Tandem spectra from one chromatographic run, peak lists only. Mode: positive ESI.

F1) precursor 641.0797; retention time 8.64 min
x: [622.2889, 621.1837, 620.9189, 603.2410, 595.1464, 580.1725, 505.9988, 473.8355, 320.8954, 318.9712, 304.8649, 302.9768, 278.8039, 267.0565]
int: [31, 51, 50, 30, 48, 40, 50, 36, 52, 100, 47, 78, 36, 31]

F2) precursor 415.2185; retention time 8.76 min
x: [413.0917, 412.7776, 397.1038, 395.9926, 395.0554, 377.0342, 295.8791, 295.0263, 276.9583, 246.9662, 133.0426, 126.9891, 120.0231, 119.0481]
int: [7, 12, 20, 12, 22, 12, 16, 57, 10, 13, 21, 11, 12, 100]

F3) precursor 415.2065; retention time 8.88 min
x: [396.8187, 396.2769, 395.9595, 395.0582, 388.0531, 377.1114, 373.8654, 372.9288, 360.8820, 338.0525, 280.9594, 276.7403, 150.9901, 119.0991]
int: [38, 28, 26, 100, 24, 26, 13, 13, 21, 14, 28, 12, 16, 49]

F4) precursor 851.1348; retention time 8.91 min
x: [834.8667, 823.6215, 818.4566, 815.1675, 814.1304, 804.0125, 803.2902, 787.0526, 774.0855, 765.9382, 744.1470, 686.8351, 436.9699, 436.1452]
int: [13, 12, 17, 14, 13, 12, 12, 11, 13, 11, 12, 13, 100, 31]

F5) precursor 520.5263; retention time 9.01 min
x: [503.2260, 502.2046, 185.0208, 183.9756]
int: [19, 82, 6, 100]

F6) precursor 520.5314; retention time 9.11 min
x: [503.1049, 502.1701, 500.9360, 489.9632, 444.0844, 438.0132, 436.9752, 436.0818, 412.3051, 378.0872, 322.9619, 288.9286, 184.9413, 184.0327]
int: [11, 100, 11, 12, 7, 5, 10, 7, 7, 6, 5, 6, 6, 56]

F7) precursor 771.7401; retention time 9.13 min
x: [754.3742, 753.3730, 743.3550, 742.3966, 741.4125, 723.3904, 712.3948, 711.3725, 597.1953, 579.2196, 568.2229, 567.2178, 565.2051, 511.1508]
int: [14, 32, 9, 48, 100, 10, 11, 18, 17, 5, 4, 11, 5, 5]

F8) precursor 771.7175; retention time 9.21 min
x: [754.4005, 753.3088, 743.3143, 742.3384, 741.3610, 713.4153, 712.3873, 711.3080, 597.2205, 580.2253, 567.1675, 566.1158, 565.1807, 511.0794]
int: [11, 14, 10, 47, 100, 8, 15, 19, 13, 5, 9, 6, 5, 4]

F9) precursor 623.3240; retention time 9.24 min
x: [621.3337, 605.2694, 605.0385, 603.2556, 580.1725, 551.2950, 550.3969, 541.1252, 464.0217, 441.4281, 430.0218, 393.0220, 318.9599, 286.9970]
int: [100, 43, 47, 42, 58, 62, 30, 28, 41, 28, 35, 30, 55, 35]

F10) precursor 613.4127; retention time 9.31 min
x: [596.2928, 595.2484, 594.8469, 578.2358, 577.2710, 559.2697, 336.9333, 334.9819, 332.9859, 331.9921, 319.0282, 318.0845]
int: [11, 33, 4, 7, 19, 10, 4, 11, 13, 10, 11, 100]

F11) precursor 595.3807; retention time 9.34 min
x: [578.2357, 577.2145, 575.2637, 560.2019, 559.2314, 551.2832, 541.1746, 443.0371, 413.0392, 394.9822, 369.0399, 351.1398, 330.0267, 324.9542]
int: [25, 100, 7, 24, 70, 8, 13, 7, 22, 13, 10, 6, 6, 10]

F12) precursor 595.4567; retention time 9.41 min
x: [577.2814, 575.2766, 560.2511, 559.2131, 551.1989, 549.1326, 533.2410, 483.9282, 443.9911, 419.1486, 417.0860, 402.1155, 317.0529, 257.8675]
int: [100, 17, 16, 60, 26, 25, 13, 13, 23, 13, 15, 18, 13, 12]

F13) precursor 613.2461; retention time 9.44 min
x: [595.2892, 593.2167, 578.3687, 577.2111, 559.3455, 559.0935, 532.8719, 531.2032, 441.0797, 423.0211, 404.9939, 332.9914, 331.9296, 318.0604]
int: [79, 66, 30, 100, 24, 43, 25, 27, 45, 47, 37, 28, 32, 73]

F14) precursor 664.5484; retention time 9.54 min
x: [648.4024, 647.2487, 646.0989, 644.3358, 608.4210, 607.2951, 552.2743, 551.1935, 543.2976, 535.0911, 488.9701, 353.0921, 322.0708, 277.0825]
int: [48, 100, 14, 24, 26, 46, 15, 40, 19, 22, 12, 18, 15, 21]

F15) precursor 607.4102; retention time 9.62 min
x: [605.2422, 589.2297, 572.0898, 410.2094, 330.9022, 318.9456, 302.0241, 300.9695, 294.9962, 289.9608, 288.9495, 284.0103, 283.0026, 271.0129]
int: [22, 56, 17, 17, 31, 37, 26, 59, 22, 35, 100, 16, 28, 73]

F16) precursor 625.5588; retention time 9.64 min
x: [607.1608, 605.0548, 589.0623, 580.0515, 579.6804, 553.2479, 542.9214, 478.2725, 313.1785, 289.0708, 286.8430, 259.8657, 257.9510, 174.9906]
int: [100, 9, 14, 13, 9, 15, 8, 13, 13, 14, 17, 10, 9, 9]

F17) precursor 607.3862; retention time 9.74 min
x: [602.9918, 587.0374, 571.1172, 544.5307, 506.8969, 434.0225, 380.8410, 376.2093, 317.0841, 300.9254, 294.9561, 288.9477, 282.8137, 270.9282]
int: [38, 31, 45, 35, 33, 31, 31, 30, 40, 100, 30, 89, 78, 31]

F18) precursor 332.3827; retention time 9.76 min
x: [313.1146, 240.2205, 231.1783, 221.2394]
int: [15, 100, 16, 13]

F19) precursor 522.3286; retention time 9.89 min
x: [505.2449, 504.2585, 503.1777, 489.3034, 464.9593, 463.9280, 463.0476, 440.8438, 438.9304, 438.5353, 437.9250, 280.9595, 195.8654, 183.8781]
int: [42, 100, 6, 6, 8, 6, 11, 18, 14, 9, 9, 6, 8, 34]

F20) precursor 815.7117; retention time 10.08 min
x: [795.4512, 743.3436, 731.3677, 730.3496, 729.3888, 689.3464, 567.1866, 552.1989, 551.2024, 523.2050, 463.0836, 419.0688, 375.0605, 286.9967]
int: [8, 7, 12, 42, 100, 14, 7, 7, 22, 6, 13, 6, 6, 5]

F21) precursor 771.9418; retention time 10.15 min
x: [699.3576, 687.3155, 686.2718, 685.3078, 645.2965, 551.2025, 523.1215, 508.1416, 507.1527, 479.0814, 419.0261, 374.9988, 331.0924, 286.9764]
int: [9, 11, 33, 100, 23, 12, 16, 12, 26, 9, 18, 10, 8, 9]

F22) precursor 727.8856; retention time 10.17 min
x: [655.2794, 642.2777, 641.2830, 601.2240, 507.1107, 479.0604, 464.0399, 463.0751, 434.9970, 375.0125, 331.0115, 286.9783, 271.0711, 243.0228]
int: [6, 36, 100, 24, 9, 16, 7, 32, 6, 12, 7, 11, 9, 6]

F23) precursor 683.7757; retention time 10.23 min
x: [599.2393, 598.2083, 597.2400, 558.1024, 557.1787, 463.0717, 435.0483, 419.0405, 390.9504, 375.0002, 331.0190, 287.0262, 271.0494, 242.9731]
int: [9, 32, 100, 8, 48, 9, 14, 43, 8, 9, 16, 14, 12, 8]

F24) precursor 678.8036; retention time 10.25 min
x: [662.3439, 661.3557, 573.2701, 535.1801, 335.0079, 292.0579, 291.0674]
int: [19, 100, 6, 11, 6, 4, 18]

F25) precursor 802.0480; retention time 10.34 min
x: [773.3156, 772.3229, 771.3076, 770.3535, 769.3500, 743.3537, 742.2908, 741.3075, 715.3508, 637.1102, 429.9636, 427.9406, 399.9437, 397.9462]
int: [26, 41, 100, 76, 12, 8, 16, 37, 9, 9, 24, 13, 11, 11]

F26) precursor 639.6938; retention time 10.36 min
x: [620.2824, 555.0336, 554.2271, 553.1842, 514.1077, 513.1013, 419.0341, 391.0319, 376.0018, 375.0381, 346.9182, 330.9505, 286.9966, 270.9944]
int: [13, 9, 36, 100, 28, 75, 28, 36, 9, 40, 10, 9, 25, 17]

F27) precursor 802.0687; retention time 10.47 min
x: [773.3205, 772.3154, 771.3027, 770.3618, 753.3154, 742.2939, 741.3414, 740.3329, 638.1965, 637.1492, 429.9816, 428.0039, 426.9780, 399.9763]
int: [20, 35, 92, 100, 6, 12, 26, 8, 10, 13, 20, 10, 7, 8]

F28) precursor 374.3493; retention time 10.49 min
x: [357.0253, 356.0674, 347.0447, 346.0342, 205.0647, 199.9593, 184.0349, 177.0714, 175.0240, 169.9956, 144.0180]
int: [21, 100, 4, 29, 6, 5, 6, 9, 16, 4, 5]

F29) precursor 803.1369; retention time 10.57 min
x: [774.2589, 773.3331, 772.3008, 771.3007, 770.3232, 743.2477, 742.3365, 741.3553, 638.1620, 637.1236, 429.9297, 427.9765, 426.9702, 400.0038]
int: [10, 44, 40, 100, 78, 15, 8, 21, 12, 24, 44, 11, 8, 11]

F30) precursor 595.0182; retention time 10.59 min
x: [577.2552, 560.2824, 559.2487, 547.0253, 541.2270, 529.1052, 514.0137, 513.0453, 512.0076, 509.9944, 465.9868, 429.9352, 403.9623, 401.9428]
int: [100, 26, 71, 35, 36, 16, 19, 30, 85, 23, 21, 14, 11, 17]

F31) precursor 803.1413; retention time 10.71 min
x: [773.3507, 772.2642, 771.2874, 756.3828, 731.3801, 719.3882, 715.2813, 639.1796, 638.1750, 611.2102, 592.0737, 499.2107, 429.9493, 427.9987]
int: [24, 32, 100, 17, 16, 19, 25, 42, 59, 15, 22, 16, 27, 16]

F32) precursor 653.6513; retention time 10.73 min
x: [636.3235, 635.2988, 617.2729, 571.1177, 569.9741, 569.0590, 554.1842, 553.1644, 514.0992, 513.0520, 377.1357, 375.0050, 287.0051, 243.0293]
int: [29, 18, 11, 14, 12, 15, 29, 100, 16, 22, 10, 16, 9, 10]

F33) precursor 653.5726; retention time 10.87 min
x: [635.2999, 633.3909, 617.4621, 605.9907, 594.1078, 572.0781, 571.0376, 569.8900, 569.0546, 568.8335, 563.1742, 553.1077, 513.0460, 466.9513]
int: [90, 56, 65, 62, 69, 72, 100, 54, 90, 52, 70, 86, 62, 71]

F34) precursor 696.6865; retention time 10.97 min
x: [678.4039, 664.2746, 599.3975, 552.2186, 551.2189, 550.2511, 465.0148, 448.0861, 447.0389, 443.0561, 429.0756, 376.0704, 375.0706, 343.0258]
int: [13, 10, 8, 7, 37, 100, 10, 6, 31, 8, 7, 24, 95, 18]

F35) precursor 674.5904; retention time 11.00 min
x: [628.3132, 607.2412, 606.2512, 596.2455, 588.1814, 249.9710]
int: [12, 30, 100, 7, 5, 5]

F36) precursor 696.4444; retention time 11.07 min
x: [678.2427, 677.1184, 669.1864, 640.2357, 639.2151, 638.1583, 613.0364, 612.1373, 550.2665, 473.1230, 442.9860, 375.1657, 357.0175, 316.8344]
int: [32, 22, 21, 40, 93, 18, 33, 20, 36, 18, 100, 37, 26, 24]

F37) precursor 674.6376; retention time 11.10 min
x: [657.3423, 656.6316, 656.3063, 629.3510, 629.0129, 628.1732, 607.2120, 606.2249, 605.9233, 598.1589, 596.1591, 593.3745, 588.1923, 545.2719]
int: [20, 24, 13, 19, 18, 21, 38, 100, 17, 13, 13, 27, 16, 15]

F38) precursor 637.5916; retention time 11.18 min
x: [628.8965, 618.6489, 618.1851, 617.3410, 590.0485, 544.1628, 477.1683, 473.2494, 380.9976, 377.1793, 375.7093, 290.9593, 260.0541, 259.0477]
int: [21, 32, 29, 100, 21, 32, 20, 20, 33, 82, 25, 22, 28, 59]

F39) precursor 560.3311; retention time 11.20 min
x: [543.1771, 542.1829, 516.1459, 428.1157, 427.0864, 409.1610, 401.1337, 393.1353, 392.1403, 391.0959, 381.1924, 363.1291, 348.1926, 239.0443]
int: [42, 100, 11, 27, 99, 41, 20, 24, 17, 56, 25, 13, 17, 10]

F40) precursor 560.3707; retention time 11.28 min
x: [543.1940, 542.2107, 428.1049, 427.0816, 409.1154, 401.1232, 393.1246, 392.1436, 391.1214, 383.0923, 381.0792, 375.1200, 348.1997, 284.9908]
int: [39, 100, 24, 82, 35, 21, 26, 22, 60, 17, 20, 9, 8, 10]

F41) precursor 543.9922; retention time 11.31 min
x: [524.2140, 412.0887, 411.0662, 410.0163, 409.0889, 394.0848, 393.1486, 392.0937, 391.1113, 375.1195, 365.0934, 287.0138, 269.0613, 239.1176]
int: [15, 21, 94, 21, 47, 22, 100, 36, 90, 28, 39, 20, 47, 21]

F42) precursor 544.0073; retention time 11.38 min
x: [462.9234, 412.0791, 411.0887, 409.1755, 394.9714, 393.1978, 392.0702, 391.1302, 375.2054, 365.0745, 284.9654, 269.1237, 267.9463, 187.0116]
int: [15, 24, 100, 69, 19, 49, 20, 58, 17, 17, 23, 42, 15, 17]

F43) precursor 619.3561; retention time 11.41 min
x: [602.1057, 601.3062, 600.2521, 599.2925, 583.2297, 562.1562, 561.1788, 545.1943, 544.1663, 543.1541, 443.9594, 437.1324]
int: [7, 10, 46, 100, 4, 7, 6, 8, 14, 28, 4, 5]

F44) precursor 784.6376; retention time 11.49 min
x: [766.4596, 764.5389, 761.7833, 738.2878, 737.9129, 708.8987, 700.2825, 684.7758, 613.3983, 612.3819, 555.3417, 454.1097, 438.1713, 261.8969]
int: [100, 45, 65, 56, 47, 47, 48, 50, 48, 50, 47, 57, 64, 53]

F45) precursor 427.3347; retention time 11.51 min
x: [410.0505, 409.0163, 392.1728, 382.3969, 364.9904, 331.1157, 313.1986, 312.9592, 312.0219, 285.1832, 284.9292, 282.8352, 239.9905, 173.1467]
int: [78, 76, 70, 34, 36, 42, 45, 41, 100, 50, 43, 91, 35, 38]

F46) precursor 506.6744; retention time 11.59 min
x: [461.0529, 424.9716, 423.9286, 422.9294, 422.6509, 408.2729, 381.1112, 342.9712, 342.0270, 339.9533, 269.1028, 268.2547, 226.8759, 212.9594]
int: [6, 8, 11, 12, 7, 6, 7, 9, 7, 8, 36, 100, 7, 6]

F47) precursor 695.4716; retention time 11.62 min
x: [693.3530, 678.2896, 677.4626, 676.2942, 675.6787, 649.7408, 647.9790, 644.2721, 624.0532, 613.0679, 612.0760, 611.0411, 571.2012, 401.0547]
int: [60, 45, 66, 63, 55, 45, 51, 42, 50, 46, 35, 100, 36, 42]

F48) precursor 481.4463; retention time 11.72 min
x: [356.0143, 355.0457, 228.9178, 226.8800]
int: [19, 100, 5, 17]

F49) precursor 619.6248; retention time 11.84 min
x: [603.2487, 602.1821, 601.2158, 486.0330, 485.1393, 436.9482]
int: [8, 33, 100, 6, 12, 4]

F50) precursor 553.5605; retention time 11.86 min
x: [534.0094, 532.9899, 525.1282, 517.0859, 509.0756, 495.1467, 419.9811, 418.9772, 380.8340, 370.0842, 353.9644, 313.9863, 313.1888, 251.8342]
int: [12, 6, 8, 9, 9, 12, 19, 100, 6, 8, 7, 15, 27, 14]

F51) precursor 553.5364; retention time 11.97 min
x: [536.4016, 522.1904, 518.2404, 507.9772, 507.1811, 497.1053, 421.0529, 419.9634, 418.9620, 376.3669, 341.1468, 326.8628, 278.1159, 251.0416]
int: [32, 13, 9, 9, 9, 10, 16, 14, 100, 12, 10, 12, 8, 13]

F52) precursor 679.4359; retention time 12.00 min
x: [677.4971, 661.2806, 658.9842, 648.3693, 633.3715, 619.4122, 605.2676, 598.0938, 596.0391, 568.2576, 567.2565, 566.2200, 376.9454, 267.9832]
int: [11, 26, 11, 10, 16, 17, 15, 12, 9, 17, 40, 100, 12, 9]

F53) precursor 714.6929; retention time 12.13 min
x: [697.4165, 696.4025, 696.0245, 695.6318, 695.3138, 694.3978, 666.4445, 641.3600, 640.3627, 582.1285, 435.0469, 434.0766, 433.1664, 421.1705]
int: [47, 94, 15, 9, 19, 38, 7, 22, 100, 8, 12, 19, 21, 8]

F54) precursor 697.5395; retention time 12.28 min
x: [682.8967, 680.4825, 679.3650, 660.0113, 649.8902, 637.3804, 629.1810, 614.9995, 613.9730, 613.1600, 571.1786, 557.7726, 529.4380, 381.9905]
int: [56, 61, 89, 57, 73, 53, 58, 53, 61, 100, 63, 68, 57, 57]

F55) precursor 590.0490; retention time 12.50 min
x: [588.3408, 572.1058, 571.3510, 508.1537, 507.1452, 327.1158, 240.8912, 226.8711, 214.8709, 212.8726, 208.9417, 198.8570, 194.8963, 180.9827]
int: [16, 19, 17, 39, 33, 22, 18, 28, 22, 100, 26, 20, 41, 35]

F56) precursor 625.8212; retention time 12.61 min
x: [544.9841, 544.0494, 543.0068, 479.1344, 478.1273, 477.1309, 266.9171, 222.8971, 221.9405]
int: [10, 6, 23, 20, 21, 100, 13, 6, 5]

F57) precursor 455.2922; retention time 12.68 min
x: [437.8030, 435.8970, 422.9417, 376.9593, 340.9904, 324.1163, 314.2874, 313.1497, 312.2740, 311.2118, 272.1870, 183.9900, 173.1540, 172.0849]
int: [7, 9, 9, 7, 7, 9, 11, 100, 78, 10, 9, 7, 7, 16]

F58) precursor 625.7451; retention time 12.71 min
x: [623.3405, 609.2643, 608.3985, 606.5565, 566.6655, 543.9894, 543.0647, 542.2003, 541.0769, 479.0775, 478.0816, 477.1163, 335.8969, 212.9095]
int: [15, 19, 17, 31, 17, 14, 36, 14, 22, 19, 20, 100, 19, 16]

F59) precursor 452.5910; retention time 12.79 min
x: [337.9438, 313.2029, 312.2441, 310.2631, 172.2076]
int: [9, 20, 100, 21, 7]

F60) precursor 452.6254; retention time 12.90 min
x: [337.9855, 313.2184, 312.2382, 311.1961, 310.2649, 172.1827]
int: [4, 18, 100, 13, 15, 6]

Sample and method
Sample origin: Fungi
Acquired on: amaZon X
Preparation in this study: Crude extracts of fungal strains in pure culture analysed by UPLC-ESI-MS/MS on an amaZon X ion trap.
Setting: root endosphere isolate
Material: crude extract of pure fungal culture
Method: UPLC-ESI-MS/MS, amaZon X
Title: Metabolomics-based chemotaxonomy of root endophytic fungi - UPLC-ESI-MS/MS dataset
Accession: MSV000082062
